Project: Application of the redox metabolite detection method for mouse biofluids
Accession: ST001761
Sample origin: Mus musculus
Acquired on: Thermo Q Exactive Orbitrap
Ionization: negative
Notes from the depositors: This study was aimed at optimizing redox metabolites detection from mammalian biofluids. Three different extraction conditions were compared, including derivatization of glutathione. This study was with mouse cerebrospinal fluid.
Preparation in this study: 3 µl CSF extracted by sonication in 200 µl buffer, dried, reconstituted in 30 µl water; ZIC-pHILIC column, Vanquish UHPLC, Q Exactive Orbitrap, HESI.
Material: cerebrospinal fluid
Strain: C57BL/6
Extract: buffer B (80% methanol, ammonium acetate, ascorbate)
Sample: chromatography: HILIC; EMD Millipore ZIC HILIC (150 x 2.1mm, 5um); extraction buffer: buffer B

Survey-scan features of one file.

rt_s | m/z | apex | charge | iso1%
787 | 167.038 | 2.4e4 | - | -
787 | 190.919 | 2.3e4 | - | -
787 | 312.902 | 2.2e4 | - | -
787 | 137.967 | 1.7e4 | - | -
789 | 123.056 | 2.9e4 | - | -
789 | 434.844 | 2.0e4 | - | -
789 | 125.036 | 1.9e4 | - | -
792 | 180.958 | 9.2e4 | - | -
792 | 394.851 | 3.2e4 | - | -
792 | 133.066 | 2.8e4 | - | -
792 | 294.180 | 2.3e4 | - | -
792 | 196.936 | 2.0e4 | - | -
792 | 125.097 | 2.0e4 | - | -
794 | 350.037 | 3.7e4 | - | -
794 | 400.868 | 3.6e4 | - | -
794 | 197.958 | 2.2e4 | - | -
796 | 168.949 | 1.7e4 | - | -
798 | 93.019 | 4.6e4 | - | -
798 | 123.009 | 2.7e4 | - | -
798 | 144.975 | 2.3e4 | - | -
798 | 410.825 | 1.7e4 | - | -
800 | 96.977 | 7.0e4 | - | -
800 | 157.051 | 2.2e4 | - | -
800 | 151.051 | 2.0e4 | - | -
800 | 121.066 | 1.9e4 | - | -
800 | 153.031 | 1.8e4 | - | -
800 | 259.921 | 1.7e4 | - | -
803 | 221.182 | 2.7e4 | - | -
803 | 179.989 | 2.0e4 | - | -
805 | 221.118 | 2.0e4 | - | -
805 | 332.897 | 2.0e4 | - | -
807 | 166.041 | 4.3e4 | - | -
807 | 165.997 | 2.2e4 | - | -
807 | 130.096 | 1.9e4 | - | -
809 | 111.028 | 2.1e4 | - | -
809 | 125.097 | 1.8e4 | - | -
809 | 139.077 | 1.7e4 | - | -
811 | 294.904 | 6.8e4 | - | -
811 | 372.066 | 1.6e4 | - | -
813 | 246.930 | 7.0e4 | - | -
813 | 334.896 | 6.4e4 | - | -
813 | 137.036 | 4.5e4 | - | -
813 | 134.047 | 3.1e4 | - | -
813 | 188.955 | 2.6e4 | - | -
813 | 134.961 | 2.0e4 | - | -
813 | 136.033 | 1.9e4 | - | -
816 | 158.944 | 2.0e4 | - | -
818 | 74.994 | 5.0e4 | - | -
818 | 240.059 | 1.7e4 | - | -
820 | 169.087 | 4.6e4 | - | -
820 | 194.940 | 3.7e4 | - | -
820 | 135.945 | 2.1e4 | - | -
820 | 151.051 | 1.9e4 | - | -
820 | 206.163 | 1.8e4 | - | -
822 | 94.993 | 1.2e5 | - | -
822 | 198.954 | 7.0e4 | - | -
822 | 320.896 | 4.7e4 | - | -
822 | 166.066 | 1.9e4 | - | -
824 | 296.883 | 2.4e4 | - | -
824 | 128.997 | 1.9e4 | - | -
824 | 173.046 | 1.7e4 | - | -
824 | 94.030 | 1.6e4 | - | -
827 | 187.061 | 2.5e4 | - | -
827 | 265.164 | 1.9e4 | - | -
827 | 305.212 | 1.8e4 | - | -
829 | 221.182 | 3.0e4 | - | -
829 | 306.897 | 2.6e4 | - | -
829 | 315.047 | 1.8e4 | - | -
829 | 97.030 | 1.8e4 | - | -
831 | 288.887 | 2.4e4 | - | -
831 | 260.929 | 2.4e4 | - | -
831 | 227.129 | 2.1e4 | - | -
831 | 352.895 | 1.7e4 | - | -
831 | 248.928 | 1.6e4 | - | -
833 | 220.936 | 4.6e4 | - | -
833 | 166.023 | 2.6e4 | - | -
833 | 173.009 | 2.6e4 | - | -
833 | 196.936 | 2.4e4 | - | -
833 | 179.989 | 2.4e4 | - | -
833 | 141.056 | 1.9e4 | - | -
833 | 139.077 | 1.8e4 | - | -
833 | 197.155 | 1.7e4 | - | -
833 | 330.922 | 1.7e4 | - | -
835 | 262.908 | 1.1e5 | - | -
835 | 182.956 | 1.8e4 | - | -
838 | 146.025 | 5.3e4 | - | -
838 | 116.929 | 3.2e4 | - | -
838 | 227.020 | 2.8e4 | - | -
838 | 166.066 | 2.1e4 | - | -
838 | 133.066 | 2.0e4 | - | -
840 | 96.977 | 7.1e4 | - | -
840 | 116.960 | 4.4e4 | - | -
840 | 174.955 | 3.3e4 | - | -
840 | 165.997 | 2.0e4 | - | -
840 | 156.955 | 2.0e4 | - | -
840 | 127.999 | 1.7e4 | - | -
841 | 134.047 | 2.6e4 | - | -
841 | 183.139 | 1.7e4 | - | -
843 | 294.135 | 2.1e4 | - | -
844 | 204.913 | 8.8e4 | - | -
844 | 166.051 | 2.7e4 | - | -
844 | 199.134 | 2.2e4 | - | -
844 | 130.096 | 1.6e4 | - | -
846 | 96.977 | 7.2e4 | - | -
846 | 239.140 | 1.8e4 | - | -
847 | 185.091 | 2.5e4 | - | -
847 | 130.051 | 2.0e4 | - | -
847 | 213.150 | 1.7e4 | - | -
847 | 141.056 | 1.7e4 | - | -
849 | 153.113 | 1.2e5 | - | -
849 | 176.942 | 1.9e4 | - | -
849 | 257.925 | 1.8e4 | - | -
849 | 280.207 | 1.8e4 | - | -
849 | 74.025 | 1.7e4 | - | -
849 | 159.030 | 1.6e4 | - | -
850 | 138.020 | 1.0e5 | - | -
850 | 96.977 | 5.7e4 | - | -
850 | 299.044 | 2.6e4 | - | -
850 | 158.976 | 2.3e4 | - | -
850 | 172.106 | 2.0e4 | - | -
850 | 172.917 | 1.9e4 | - | -
850 | 196.936 | 1.9e4 | - | -
850 | 197.118 | 1.7e4 | - | -
850 | 136.033 | 1.7e4 | - | -
852 | 169.087 | 4.5e4 | - | -
852 | 134.047 | 3.7e4 | - | -
852 | 111.045 | 2.8e4 | - | -
852 | 86.025 | 2.1e4 | - | -
853 | 173.009 | 2.4e4 | - | -
853 | 170.082 | 1.7e4 | - | -
855 | 146.102 | 2.1e4 | - | -
855 | 223.134 | 2.1e4 | - | -
855 | 152.043 | 1.8e4 | - | -
855 | 179.989 | 1.7e4 | - | -
855 | 247.170 | 1.7e4 | - | -
855 | 321.200 | 1.6e4 | - | -
856 | 224.916 | 2.3e4 | - | -
856 | 233.191 | 1.9e4 | - | -
858 | 96.977 | 7.1e4 | - | -
858 | 112.040 | 3.4e4 | - | -
858 | 131.071 | 2.7e4 | - | -
859 | 169.087 | 3.5e4 | - | -
859 | 92.025 | 3.2e4 | - | -
859 | 221.182 | 3.0e4 | - | -
859 | 207.139 | 1.9e4 | - | -
861 | 136.040 | 5.1e4 | - | -
861 | 173.082 | 3.2e4 | - | -
861 | 221.118 | 1.9e4 | - | -
862 | 153.092 | 2.7e4 | - | -
862 | 166.044 | 2.0e4 | - | -
862 | 212.075 | 1.8e4 | - | -
864 | 158.976 | 2.5e4 | - | -
864 | 134.047 | 2.3e4 | - | -
867 | 112.999 | 2.4e4 | - | -
867 | 239.140 | 2.0e4 | - | -
867 | 150.938 | 1.9e4 | - | -
867 | 142.981 | 1.8e4 | - | -
868 | 155.071 | 3.1e4 | - | -
868 | 123.045 | 2.4e4 | - | -
868 | 182.956 | 1.8e4 | - | -
868 | 134.986 | 1.7e4 | - | -
868 | 221.118 | 1.6e4 | - | -
870 | 96.985 | 2.0e4 | - | -
870 | 172.917 | 1.9e4 | - | -
871 | 312.915 | 4.3e4 | - | -
871 | 362.855 | 2.5e4 | - | -
871 | 224.028 | 2.3e4 | - | -
871 | 268.924 | 2.1e4 | - | -
873 | 93.019 | 4.3e4 | - | -
873 | 145.087 | 1.9e4 | - | -
873 | 464.991 | 1.7e4 | - | -
874 | 394.965 | 5.2e4 | - | -
874 | 220.147 | 4.7e4 | - | -
874 | 166.023 | 2.6e4 | - | -
874 | 108.045 | 2.3e4 | - | -
874 | 213.143 | 2.1e4 | - | -
874 | 196.936 | 1.9e4 | - | -
874 | 139.077 | 1.7e4 | - | -
874 | 141.019 | 1.7e4 | - | -
876 | 149.061 | 2.7e4 | - | -
876 | 344.853 | 2.3e4 | - | -
876 | 235.904 | 1.7e4 | - | -
876 | 436.827 | 1.7e4 | - | -
877 | 96.977 | 5.7e4 | - | -
877 | 134.047 | 3.2e4 | - | -
877 | 141.056 | 2.1e4 | - | -
877 | 173.046 | 1.6e4 | - | -
879 | 138.942 | 3.4e4 | - | -
880 | 297.153 | 3.2e4 | - | -
880 | 340.204 | 2.2e4 | - | -
880 | 136.033 | 1.8e4 | - | -
880 | 309.174 | 1.7e4 | - | -
882 | 187.061 | 2.2e4 | - | -
882 | 173.118 | 1.7e4 | - | -
882 | 134.961 | 1.7e4 | - | -
884 | 128.997 | 2.1e4 | - | -
884 | 301.051 | 2.1e4 | - | -
884 | 166.044 | 1.8e4 | - | -
885 | 205.095 | 6.6e4 | - | -
885 | 169.087 | 4.4e4 | - | -
885 | 117.056 | 2.7e4 | - | -
885 | 174.108 | 2.5e4 | - | -
885 | 178.060 | 1.8e4 | - | -
885 | 74.025 | 1.6e4 | - | -
887 | 195.086 | 6.5e4 | - | -
887 | 138.093 | 4.9e4 | - | -
887 | 235.079 | 2.6e4 | - | -
887 | 223.134 | 2.5e4 | - | -
887 | 311.059 | 2.2e4 | - | -
887 | 221.118 | 2.0e4 | - | -
887 | 336.899 | 1.8e4 | - | -
887 | 239.070 | 1.7e4 | - | -
887 | 150.938 | 1.7e4 | - | -
887 | 181.959 | 1.6e4 | - | -
888 | 167.038 | 2.1e4 | - | -
888 | 182.109 | 2.0e4 | - | -
888 | 192.103 | 1.8e4 | - | -
888 | 170.082 | 1.8e4 | - | -
890 | 131.083 | 5.3e4 | - | -
890 | 265.164 | 1.9e4 | - | -
891 | 96.977 | 7.9e4 | - | -
891 | 245.087 | 3.5e4 | - | -
891 | 236.174 | 2.1e4 | - | -
891 | 187.071 | 2.1e4 | - | -
891 | 207.139 | 2.1e4 | - | -
891 | 144.030 | 1.9e4 | - | -
893 | 296.883 | 2.4e4 | - | -
893 | 156.955 | 2.1e4 | - | -
893 | 166.015 | 1.7e4 | - | -
894 | 166.066 | 2.7e4 | - | -
894 | 173.009 | 2.4e4 | - | -
894 | 145.087 | 2.2e4 | - | -
896 | 187.061 | 2.2e4 | - | -
896 | 294.135 | 2.1e4 | - | -
896 | 190.919 | 1.7e4 | - | -
897 | 256.890 | 3.7e4 | - | -
897 | 280.905 | 3.6e4 | - | -
899 | 144.975 | 2.8e4 | - | -
899 | 179.989 | 2.1e4 | - | -
899 | 163.077 | 1.9e4 | - | -
899 | 312.902 | 1.9e4 | - | -
899 | 257.925 | 1.9e4 | - | -
899 | 135.945 | 1.8e4 | - | -
900 | 197.958 | 2.2e4 | - | -
900 | 166.044 | 1.9e4 | - | -
903 | 96.977 | 5.7e4 | - | -
903 | 134.047 | 3.0e4 | - | -
903 | 125.097 | 2.2e4 | - | -
903 | 254.221 | 2.2e4 | - | -
903 | 169.098 | 2.1e4 | - | -
903 | 173.118 | 1.9e4 | - | -
903 | 127.051 | 1.8e4 | - | -
903 | 240.059 | 1.7e4 | - | -
903 | 186.115 | 1.6e4 | - | -
905 | 151.051 | 2.2e4 | - | -
906 | 244.906 | 6.0e4 | - | -
906 | 125.024 | 2.3e4 | - | -
906 | 223.076 | 2.3e4 | - | -
906 | 172.917 | 1.8e4 | - | -
906 | 169.135 | 1.7e4 | - | -
906 | 179.989 | 1.7e4 | - | -
908 | 207.139 | 2.0e4 | - | -
908 | 316.883 | 1.8e4 | - | -
908 | 239.140 | 1.8e4 | - | -
909 | 139.040 | 1.8e4 | - | -
909 | 234.945 | 1.8e4 | - | -
911 | 211.134 | 2.2e4 | - | -
911 | 123.045 | 1.9e4 | - | -
911 | 152.044 | 1.7e4 | - | -
912 | 94.030 | 1.9e4 | - | -
912 | 286.922 | 1.9e4 | - | -
912 | 134.986 | 1.8e4 | - | -
912 | 235.905 | 1.8e4 | - | -
912 | 212.075 | 1.7e4 | - | -
912 | 97.029 | 1.6e4 | - | -
914 | 227.129 | 2.3e4 | - | -
914 | 372.067 | 2.0e4 | - | -
914 | 168.961 | 2.0e4 | - | -
914 | 145.087 | 1.9e4 | - | -
914 | 247.931 | 1.7e4 | - | -
915 | 151.077 | 2.5e4 | - | -
915 | 108.045 | 2.0e4 | - | -
917 | 279.053 | 5.4e4 | - | -
918 | 197.958 | 2.0e4 | - | -
918 | 108.022 | 1.8e4 | - | -
920 | 346.878 | 2.5e4 | - | -
920 | 172.917 | 2.4e4 | - | -
920 | 153.031 | 2.0e4 | - | -
920 | 190.919 | 1.8e4 | - | -
921 | 176.942 | 2.7e4 | - | -
921 | 350.870 | 2.3e4 | - | -
921 | 151.076 | 2.3e4 | - | -
921 | 116.929 | 1.9e4 | - | -
923 | 394.965 | 4.7e4 | - | -
923 | 234.158 | 2.4e4 | - | -
923 | 113.036 | 2.3e4 | - | -
923 | 360.888 | 2.0e4 | - | -
924 | 158.976 | 1.9e4 | - | -
926 | 232.937 | 2.4e4 | - | -
926 | 82.030 | 1.7e4 | - | -
927 | 153.092 | 2.5e4 | - | -
929 | 96.977 | 6.5e4 | - | -
929 | 96.985 | 2.5e4 | - | -
929 | 149.061 | 2.2e4 | - | -
929 | 134.047 | 1.9e4 | - | -
930 | 132.868 | 1.9e4 | - | -
932 | 138.020 | 1.1e5 | - | -
932 | 88.004 | 8.9e4 | - | -
932 | 163.113 | 2.4e4 | - | -
932 | 179.989 | 1.7e4 | - | -
933 | 221.182 | 2.7e4 | - | -
933 | 165.997 | 2.6e4 | - | -
933 | 90.028 | 1.9e4 | - | -
935 | 278.057 | 6.8e4 | - | -
935 | 249.042 | 5.9e4 | - | -
935 | 362.855 | 2.4e4 | - | -
935 | 152.989 | 2.2e4 | - | -
935 | 221.118 | 1.9e4 | - | -
936 | 99.009 | 1.1e5 | - | -
936 | 166.015 | 2.3e4 | - | -
936 | 187.061 | 2.0e4 | - | -
936 | 145.087 | 2.0e4 | - | -
938 | 143.035 | 2.4e4 | - | -
938 | 166.044 | 2.1e4 | - | -
939 | 288.887 | 2.4e4 | - | -
939 | 141.056 | 2.1e4 | - | -
941 | 169.087 | 3.8e4 | - | -
941 | 134.986 | 2.0e4 | - | -
941 | 125.036 | 1.9e4 | - | -
941 | 340.204 | 1.7e4 | - | -
942 | 394.965 | 7.7e4 | - | -
942 | 278.056 | 5.7e4 | - | -
942 | 249.042 | 4.7e4 | - | -
942 | 239.140 | 2.5e4 | - | -
942 | 159.103 | 2.5e4 | - | -
942 | 123.902 | 2.0e4 | - | -
942 | 166.023 | 1.9e4 | - | -
942 | 352.895 | 1.8e4 | - | -
942 | 241.035 | 1.7e4 | - | -
944 | 251.165 | 1.9e4 | - | -
944 | 96.985 | 1.9e4 | - | -
945 | 93.019 | 3.9e4 | - | -
945 | 185.118 | 3.8e4 | - | -
945 | 183.103 | 3.4e4 | - | -
945 | 105.056 | 2.8e4 | - | -
945 | 134.047 | 2.4e4 | - | -
945 | 186.115 | 1.8e4 | - | -
947 | 123.045 | 2.0e4 | - | -
947 | 183.139 | 1.8e4 | - | -
948 | 234.933 | 2.2e4 | - | -
948 | 416.841 | 1.9e4 | - | -
950 | 197.958 | 1.7e4 | - | -
951 | 278.056 | 4.1e4 | 1 | 29
951 | 288.887 | 2.6e4 | - | -
951 | 126.020 | 2.5e4 | - | -
951 | 296.883 | 2.5e4 | - | -
951 | 130.087 | 2.2e4 | - | -
951 | 94.030 | 2.0e4 | - | -
951 | 150.938 | 1.8e4 | - | -
951 | 298.943 | 1.7e4 | - | -
951 | 262.153 | 1.7e4 | - | -
953 | 153.031 | 1.9e4 | - | -
953 | 260.929 | 1.8e4 | - | -
953 | 130.051 | 1.7e4 | - | -
953 | 169.098 | 1.7e4 | - | -
954 | 249.042 | 2.9e4 | - | -
954 | 166.015 | 2.0e4 | - | -
954 | 268.924 | 1.7e4 | - | -
956 | 434.843 | 2.2e4 | - | -
956 | 276.932 | 2.0e4 | - | -
956 | 163.077 | 1.7e4 | - | -
957 | 394.965 | 4.0e4 | - | -
957 | 187.025 | 3.1e4 | - | -
957 | 188.954 | 2.5e4 | - | -
957 | 225.150 | 1.8e4 | - | -
959 | 112.999 | 2.7e4 | - | -
959 | 167.038 | 2.6e4 | - | -
959 | 199.134 | 2.5e4 | - | -
959 | 158.976 | 1.8e4 | - | -
959 | 127.051 | 1.7e4 | - | -
960 | 96.977 | 6.5e4 | - | -
960 | 134.047 | 2.8e4 | - | -
960 | 125.024 | 2.6e4 | - | -
960 | 169.098 | 1.9e4 | - | -
960 | 166.023 | 1.9e4 | - | -
960 | 460.844 | 1.7e4 | - | -
962 | 238.889 | 2.7e4 | - | -
962 | 165.997 | 2.6e4 | - | -
962 | 125.036 | 1.7e4 | - | -
963 | 131.071 | 2.3e4 | - | -
963 | 186.115 | 1.7e4 | - | -
965 | 394.965 | 1.1e5 | - | -
965 | 187.025 | 7.2e4 | - | -
965 | 96.960 | 2.2e4 | - | -
965 | 197.155 | 1.7e4 | - | -
966 | 148.962 | 3.0e4 | - | -
966 | 149.061 | 2.9e4 | - | -
966 | 166.066 | 2.3e4 | - | -
968 | 154.087 | 2.8e4 | - | -
968 | 112.004 | 1.8e4 | - | -
